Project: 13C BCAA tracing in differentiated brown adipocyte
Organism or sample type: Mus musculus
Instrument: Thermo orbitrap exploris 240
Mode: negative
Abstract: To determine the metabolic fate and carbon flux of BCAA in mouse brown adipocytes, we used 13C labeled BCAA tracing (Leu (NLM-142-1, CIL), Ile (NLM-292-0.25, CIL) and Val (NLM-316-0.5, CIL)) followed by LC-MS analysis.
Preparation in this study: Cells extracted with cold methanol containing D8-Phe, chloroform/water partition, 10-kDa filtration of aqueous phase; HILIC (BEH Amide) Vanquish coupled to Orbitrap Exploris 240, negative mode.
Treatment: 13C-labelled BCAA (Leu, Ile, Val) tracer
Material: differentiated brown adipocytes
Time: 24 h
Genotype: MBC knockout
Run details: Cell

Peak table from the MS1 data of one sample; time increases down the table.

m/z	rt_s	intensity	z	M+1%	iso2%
336.877	513	1.7e5	-	-	-
388.907	513	1.7e5	-	-	-
134.047	513	1.1e5	-	-	-
336.890	513	8.3e4	-	-	-
195.906	514	8.4e5	1	10	-
272.883	514	1.1e6	-	-	-
192.911	514	2.5e5	-	-	-
270.003	516	7.4e4	-	-	-
196.905	516	7.0e4	-	-	-
196.903	517	1.1e5	-	-	-
201.026	518	8.5e5	-	-	-
154.947	519	3.2e5	-	-	-
196.994	519	1.8e5	-	-	-
338.892	519	7.7e4	1	17	19
274.880	519	7.6e4	-	-	-
116.929	520	5.8e5	-	-	-
73.029	520	2.4e5	-	-	-
119.035	523	4.2e5	-	-	-
73.030	523	2.5e5	-	-	-
154.062	523	2.4e5	1	7	-
179.038	523	2.0e5	-	-	-
255.108	523	7.4e5	1	8	-
112.986	523	6.2e5	-	-	-
154.947	523	5.7e5	-	-	-
196.994	523	3.4e5	-	-	-
337.111	523	2.3e5	1	11	-
174.108	523	1.6e5	-	-	-
369.198	523	1.3e5	-	-	-
315.116	523	1.0e5	-	-	-
271.081	523	9.3e4	-	-	-
397.119	523	9.2e4	-	-	-
293.063	523	8.8e4	-	-	-
131.083	523	8.4e4	-	-	-
347.216	523	8.3e4	-	-	-
419.113	523	6.7e4	-	-	-
96.970	525	3.0e5	-	-	-
88.040	525	2.3e5	-	-	-
145.098	528	9.4e5	1	7	-
154.062	528	2.2e5	-	-	-
121.089	528	1.6e5	-	-	-
